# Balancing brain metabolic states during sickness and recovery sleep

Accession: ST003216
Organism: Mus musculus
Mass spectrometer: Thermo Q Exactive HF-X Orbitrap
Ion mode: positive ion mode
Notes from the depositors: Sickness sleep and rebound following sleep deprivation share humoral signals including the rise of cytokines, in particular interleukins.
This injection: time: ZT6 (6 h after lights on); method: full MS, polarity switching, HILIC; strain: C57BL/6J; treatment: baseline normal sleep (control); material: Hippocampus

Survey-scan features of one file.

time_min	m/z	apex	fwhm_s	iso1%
11.05	212.1005	4.7e5	40	-
11.05	488.3939	3.9e5	28	-
11.05	746.0971	3.2e5	6	-
11.05	375.9047	2.9e5	11	-
11.07	260.1965	3.3e6	11	14
11.07	126.1025	2.5e6	14	-
11.07	710.3625	8.5e5	25	-
11.07	714.7251	8.3e5	11	-
11.07	779.6999	4.8e5	12	-
11.07	251.0464	3.2e5	28	-
11.07	176.9358	3.2e5	12	-
11.09	263.0871	1.2e6	9	-
11.09	902.7952	6.7e5	21	-
11.09	621.8187	5.5e5	9	-
11.09	245.0766	5.1e5	8	-
11.09	171.1490	3.1e5	18	-
11.11	172.0966	4.0e5	134	-
11.11	193.9824	3.3e5	10	-
11.13	95.9965	8.1e5	13	-
11.13	828.0879	5.8e5	7	-
11.13	249.0716	5.7e5	8	-
11.13	212.0888	4.6e5	4	-
11.13	327.2524	4.1e5	21	-
11.17	735.0711	4.3e5	13	-
11.17	120.0654	2.9e5	19	-
11.18	714.6416	7.6e5	17	-
11.18	828.5893	2.9e5	10	-
11.20	188.1154	1.7e6	9	18
11.20	714.5571	7.9e5	6	87
11.20	828.4215	5.6e5	15	-
11.20	213.0945	3.8e5	28	-
11.20	212.0712	3.1e5	16	-
11.22	205.1545	1.9e6	11	15
11.22	828.2548	4.8e5	13	-
11.22	375.2233	3.5e5	9	-
11.22	484.9752	3.0e5	9	-
11.26	105.1036	6.0e5	6	-
11.26	105.0739	3.1e5	28	-
11.28	259.9661	4.8e5	26	-
11.28	259.0210	4.1e5	8	-
11.28	258.1097	3.9e5	7	-
11.30	659.8231	7.7e5	18	-
11.30	779.7903	3.6e5	22	-
11.31	176.9665	3.0e6	17	-
11.31	444.0309	2.3e6	9	-
11.31	105.1039	9.2e5	8	-
11.33	104.0978	2.2e6	4	-
11.33	104.1150	2.0e6	8	-
11.33	104.1098	8.8e5	7	-
11.33	714.4735	5.3e5	12	-
11.33	104.1108	5.3e5	7	-
11.33	660.1323	3.9e5	19	-
11.33	779.4252	3.6e5	15	-
11.33	90.0913	3.5e5	61	-
11.35	176.9668	2.0e6	20	-
11.35	104.1090	1.5e6	9	-
11.35	621.8180	4.6e5	7	-
11.35	619.9946	3.9e5	11	-
11.37	195.9769	6.2e5	35	-
11.37	779.6083	4.4e5	18	-
11.37	76.0756	3.2e5	18	-
11.39	714.8075	7.7e5	9	-
11.41	139.0025	9.2e5	8	-
11.41	193.0342	4.1e5	9	-
11.43	178.9752	3.6e6	16	-
11.43	129.0181	9.1e5	11	-
11.43	352.9476	6.4e5	25	-
11.43	354.9139	4.0e5	34	-
11.43	659.7470	3.2e5	9	-
11.44	122.0810	2.5e6	35	-
11.44	122.0712	3.6e5	13	-
11.44	240.1420	3.4e5	291	-
11.46	265.1114	6.6e5	18	-
11.46	147.0287	4.5e5	12	-
11.48	74.0963	6.9e5	48	-
11.48	709.6468	6.8e5	9	-
11.48	212.1008	4.5e5	93	-
11.48	243.0263	3.8e5	8	-
11.48	828.4220	3.3e5	9	-
11.48	225.0158	3.2e5	9	-
11.48	418.9897	2.9e5	7	-
11.50	104.0705	6.4e6	37	-
11.50	136.0617	3.4e6	72	-
11.50	98.9841	3.3e6	18	-
11.50	122.0811	3.1e6	15	-
11.50	172.1160	3.2e5	34	-
11.52	127.0389	4.7e5	9	-
11.52	194.0059	3.0e5	12	-
11.54	176.9527	2.1e6	7	-
11.54	406.1450	4.3e5	10	-
11.54	614.7715	4.3e5	10	-
11.56	341.0029	3.2e6	9	8
11.56	516.9666	1.3e6	11	13
11.56	692.9302	5.5e5	11	-
11.58	194.0843	4.1e6	11	-
11.59	176.9900	1.8e6	11	-
11.59	95.9965	4.8e5	15	-
11.59	212.1192	4.3e5	11	-
11.59	224.0762	3.6e5	9	-
11.59	414.8617	3.6e5	41	-
11.61	333.9401	6.6e5	10	-
11.61	316.9136	5.8e5	8	-
11.63	306.0750	4.0e5	9	-
11.63	492.8770	3.3e5	8	-
11.63	193.1335	3.3e5	292	-
11.65	176.9514	1.6e6	8	-
11.65	175.1441	1.3e6	11	9
11.65	193.9750	5.9e5	8	-
11.65	352.8807	4.3e5	13	-
11.67	114.0661	4.0e6	6	-
11.67	176.9756	1.6e6	73	-
11.69	659.7466	4.2e5	10	-
11.69	621.6933	3.4e5	6	-
11.71	178.9751	2.6e6	10	-
11.71	176.9522	1.6e6	4	-
11.71	176.9768	1.3e6	21	-
11.72	464.0805	5.4e6	9	16
11.72	135.1014	3.0e6	99	-
11.72	176.9664	1.7e6	13	-
11.72	176.9909	1.2e6	8	-
11.72	193.9764	5.9e5	7	-
11.74	132.0766	2.9e6	36	5
11.74	178.1334	5.7e5	18	-
11.76	152.0705	7.9e5	34	-
11.76	193.9927	6.9e5	15	-
11.80	176.9897	1.6e6	8	-
11.80	321.9121	9.5e5	18	-
11.80	194.0195	5.9e5	11	-
11.80	212.0890	4.7e5	34	-
11.80	352.9870	4.1e5	9	-
11.80	258.9164	4.0e5	20	-
11.80	95.9965	3.7e5	9	-
11.80	434.8801	3.6e5	15	-
11.82	194.0843	4.2e6	24	-
11.82	122.0810	2.7e6	34	-
11.82	136.0617	2.7e6	38	-
11.84	114.0661	4.2e6	24	-
11.84	275.9429	5.8e5	20	-
11.84	352.9243	5.6e5	19	-
11.86	352.9225	6.6e5	63	-
11.86	193.9926	6.0e5	25	-
11.86	212.0891	4.4e5	31	-
11.87	98.9841	2.1e6	8	-
11.87	193.9754	6.2e5	8	-
11.87	352.8808	4.3e5	10	-
11.87	456.8492	3.6e5	16	-
11.89	203.1501	2.9e6	13	9
11.91	124.0869	2.2e6	13	-
11.91	406.1449	6.2e5	9	-
11.91	334.9238	4.1e5	67	-
11.93	176.9530	1.2e6	7	-
11.95	176.9899	1.4e6	10	-
11.95	523.9971	6.4e5	9	-
11.97	397.9200	5.2e5	67	-
11.99	358.0293	6.7e5	7	-
11.99	193.9934	5.9e5	24	-
11.99	352.9473	4.8e5	64	-
12.00	341.0028	2.9e6	9	7
12.00	516.9667	9.5e5	9	-
12.02	692.9302	6.6e5	8	-
12.02	413.9874	2.9e5	12	-
12.04	135.1015	2.9e6	6	-
12.06	193.9756	5.1e5	10	-
12.08	98.9841	2.1e6	12	-
12.10	124.0869	2.1e6	6	-
12.10	238.0237	5.3e5	17	-
12.14	176.9664	1.3e6	13	-
12.14	193.9926	5.0e5	22	-
12.17	194.0843	4.4e6	9	-
12.19	190.1629	2.9e6	11	4
12.19	176.9902	1.2e6	15	-
12.19	84.0806	4.8e5	6	-
12.19	352.9881	3.8e5	17	-
12.19	212.1198	3.7e5	17	-
12.23	130.0498	3.5e6	22	-
12.23	130.0861	1.1e6	12	-
12.25	102.0912	7.9e5	27	-
12.28	194.0842	3.8e6	4	-
12.28	135.1014	2.9e6	13	-
12.30	86.0599	1.9e6	8	-
12.30	352.8813	3.8e5	64	-
12.32	176.9666	1.4e6	41	-
12.32	212.0893	4.3e5	45	-
12.32	212.0699	3.8e5	26	-
12.36	86.0599	2.0e6	7	7
12.36	176.9516	1.2e6	15	-
12.36	193.9756	4.6e5	19	-
12.36	100.1119	3.4e5	27	-
12.38	177.0544	9.8e5	194	-
12.38	176.9774	6.8e5	3	-
12.40	194.0843	4.0e6	10	-
12.40	135.1014	2.9e6	13	-
12.40	103.0864	7.7e5	13	-
12.40	176.9906	7.2e5	11	-
12.43	98.9840	2.0e6	6	-
12.45	114.0661	4.5e6	25	-
12.45	86.0599	1.9e6	30	-
12.45	401.8784	4.8e5	20	-
12.45	194.0203	3.2e5	13	-
12.47	132.1018	3.0e6	135	-
12.49	171.1126	2.9e6	13	-
12.49	136.0616	2.5e6	13	-
12.51	122.0812	2.5e6	8	-
12.51	176.9907	9.2e5	7	-
12.51	176.9525	8.9e5	6	-
12.51	538.1611	3.4e5	73	31
12.55	212.0890	4.3e5	21	-
12.55	193.9924	4.3e5	33	-
12.55	194.0200	3.5e5	17	-
12.57	124.0868	2.1e6	13	-
12.57	191.1388	8.4e5	11	12
12.60	352.9903	3.3e5	42	-
12.62	136.0617	2.6e6	6	-
12.62	176.9527	7.7e5	7	-
12.62	193.9934	4.2e5	18	-
12.64	212.1207	3.3e5	28	-
12.66	128.1069	2.5e6	103	-
12.66	176.9845	3.0e5	62	-
12.68	194.0445	3.6e5	10	-
12.70	136.0617	2.6e6	28	-
12.70	304.0658	6.3e5	9	-
12.70	276.0709	3.1e5	10	-
12.71	276.1954	6.1e5	384	-
12.73	135.1014	3.1e6	25	-
12.73	133.0970	7.0e5	11	-
12.73	352.9225	5.3e5	47	-
12.73	212.0891	4.4e5	29	-
12.75	161.1283	2.0e6	4	-
12.77	124.0967	2.0e6	100	-
12.79	158.9606	5.5e6	70	-
12.79	130.0498	3.3e6	13	-
12.79	98.9841	2.0e6	31	-
12.79	116.0705	6.9e5	18	-
12.81	144.1018	1.7e6	6	-
12.83	176.9667	1.1e6	15	-
12.85	72.0807	6.1e5	24	-
12.86	144.1018	2.7e6	4	6
12.86	352.9476	5.7e5	27	-
12.86	212.1009	4.4e5	34	-
12.86	513.0556	3.9e5	12	-
12.88	123.5941	8.3e5	11	-
12.88	84.0807	3.0e5	12	-
12.92	119.0854	3.4e5	120	-
12.94	104.0705	5.7e6	17	-
12.94	352.9224	5.8e5	64	-
12.94	193.9928	4.0e5	18	-
12.94	255.0972	3.4e5	16	-
13.00	176.9667	1.0e6	13	-
13.00	212.0701	3.5e5	39	-
13.01	122.0811	3.0e6	39	-
13.03	193.9759	3.5e5	39	-
13.07	98.9841	1.6e6	12	-
13.09	176.9666	1.1e6	22	-
13.09	212.0891	5.0e5	31	-
13.09	391.2836	3.7e5	271	-
13.09	195.1226	3.2e5	180	-
13.11	194.0844	4.2e6	28	-
13.11	171.1127	2.8e6	35	-
13.11	132.1019	2.4e6	8	-
13.11	336.9146	3.8e5	10	-
13.13	135.1015	3.0e6	12	-
13.16	130.0499	3.3e6	9	-
13.18	135.1015	2.8e6	7	-
13.20	114.0662	4.3e6	19	-
13.20	352.9244	5.7e5	33	-
13.20	193.9936	4.0e5	16	-
13.24	194.0846	3.7e6	7	-
13.26	124.0869	1.8e6	7	-
13.28	98.9841	1.6e6	9	-
13.28	536.8841	6.2e5	121	-
13.28	352.9878	3.6e5	22	-
13.29	130.0498	3.0e6	9	-
13.29	352.9471	4.6e5	13	-
13.31	135.1015	2.9e6	4	-
13.37	122.0811	2.8e6	13	6
13.37	147.1127	2.5e6	4	-
13.37	130.0862	1.7e6	4	-
13.37	193.9759	3.4e5	16	-
13.39	104.0705	5.6e6	13	-
13.39	114.0662	4.2e6	10	-
13.39	130.0498	2.8e6	11	-
13.39	212.0697	3.8e5	26	-
13.41	84.0807	1.2e6	4	-
13.41	352.8814	3.0e5	16	-
13.46	194.0009	6.0e5	7	13
13.46	129.1022	3.1e5	10	-
13.48	499.0400	2.7e6	11	9
13.48	675.0038	1.1e6	11	-
13.48	507.0543	7.4e5	11	-
13.48	850.9675	5.8e5	11	14
13.48	252.1627	4.2e5	9	24
13.48	213.0946	3.6e5	217	-
13.50	130.0862	5.5e6	11	5
13.50	122.0811	2.8e6	8	-
13.50	84.0807	2.2e6	9	7
13.50	323.0762	7.4e5	11	-
13.50	90.0945	6.6e5	10	-
13.50	212.0895	4.6e5	38	-
13.50	212.0900	3.7e5	8	-
13.52	194.0844	4.4e6	25	-
13.52	155.1269	4.0e6	11	-
13.52	132.1018	2.7e6	28	-
13.52	137.1034	1.2e6	11	-
13.52	176.9899	7.9e5	13	-
13.54	104.0705	6.2e6	17	-
13.54	171.1127	2.8e6	47	-
13.54	124.0869	2.0e6	67	-
13.58	130.0498	3.0e6	9	-
13.59	135.1015	3.2e6	19	-
13.59	176.9755	9.6e5	24	-
13.59	176.9518	8.5e5	12	-
13.59	352.9476	4.9e5	17	-
13.63	190.0497	6.8e5	270	-
13.65	257.9325	5.2e6	4	-
13.67	130.0498	2.8e6	9	-
13.67	352.9224	3.8e5	37	-
13.67	352.9240	3.7e5	18	-
13.67	122.0761	3.2e5	15	-
13.69	609.8600	4.2e5	10	-
13.69	130.5895	3.2e5	11	-
13.71	592.8335	3.0e6	10	-
13.71	433.8962	2.3e6	11	-
13.71	768.7973	1.2e6	10	-
13.73	194.0844	4.1e6	10	-
13.73	274.9590	1.1e6	10	-
13.74	217.9976	6.2e6	10	-
13.74	160.0756	2.5e6	11	-
13.76	175.1189	1.7e6	4	-
13.76	944.7610	4.1e5	10	-
13.78	98.9841	1.6e6	31	-
13.78	417.8647	1.3e6	10	-
13.78	434.8914	5.7e5	8	-
13.78	176.9770	4.8e5	20	-
13.80	176.9667	8.4e5	28	-
13.80	593.8280	4.0e5	8	-
13.82	176.9907	6.0e5	9	-
13.84	513.8624	3.1e6	10	-
13.84	354.9251	1.6e6	9	-
13.84	689.8260	8.2e5	11	-
13.84	848.7633	7.9e5	11	-
13.84	212.0900	4.0e5	13	-
13.86	672.7996	5.9e5	9	-
13.86	212.0891	4.2e5	31	-
13.88	114.0661	4.5e6	10	-
13.88	160.0755	3.5e6	18	8
13.88	132.1018	2.8e6	4	-
13.88	136.0617	2.5e6	47	-
13.88	177.1020	8.6e5	28	14
13.88	212.0698	3.6e5	16	-
13.89	194.0843	4.3e6	8	-
13.89	176.9520	7.6e5	17	-
13.93	116.0705	6.7e5	21	-
13.93	130.0974	3.6e5	13	-
13.93	184.1301	3.6e5	13	-
13.95	176.1159	4.9e5	11	-
13.97	135.1014	3.2e6	26	-
13.97	132.1017	2.5e6	8	-
13.97	193.9925	3.5e5	34	-
13.99	176.9667	8.5e5	22	-
13.99	176.9895	7.2e5	8	-
14.01	184.1237	8.6e5	13	-
14.02	189.1344	2.9e5	12	-
14.04	104.0704	5.3e6	9	-
14.04	98.9841	1.5e6	33	-
14.04	352.9226	4.1e5	20	-
14.06	212.0894	3.4e5	15	-
14.08	114.0661	4.3e6	25	-
14.08	122.0810	2.8e6	12	-
14.08	176.9521	7.2e5	10	-
14.08	212.0700	3.3e5	10	-
14.10	214.0907	2.3e6	106	-
14.10	128.1069	1.8e6	12	-
14.10	176.9893	5.7e5	4	-
14.12	411.9173	3.9e5	114	-
14.16	176.9757	8.3e5	57	-
14.16	176.9902	7.2e5	6	-
14.16	352.9473	4.3e5	52	-
14.21	132.1019	2.4e6	12	-
14.21	212.0891	4.5e5	55	-
14.21	176.9635	3.0e5	11	-
14.23	176.9523	7.3e5	7	-
14.23	352.8799	2.9e5	7	-
14.25	130.0498	2.9e6	31	-
14.25	902.7947	3.1e5	96	-
14.27	158.9606	3.3e6	15	-
14.27	176.9666	8.3e5	21	-
14.27	352.9220	4.8e5	18	-
14.27	193.9927	3.6e5	30	-
14.29	128.1069	1.8e6	19	-
14.29	176.9673	8.9e5	21	-
14.29	176.9896	7.3e5	7	-
14.29	352.9225	5.1e5	47	-
14.29	212.0901	3.9e5	11	-
14.31	104.0705	5.5e6	18	-
14.31	194.0844	4.2e6	33	-
14.31	122.0811	3.1e6	13	-
14.31	135.1015	3.1e6	7	-
14.31	352.9873	3.0e5	8	-
14.32	171.1127	2.6e6	63	-
14.34	904.7696	7.2e5	107	-
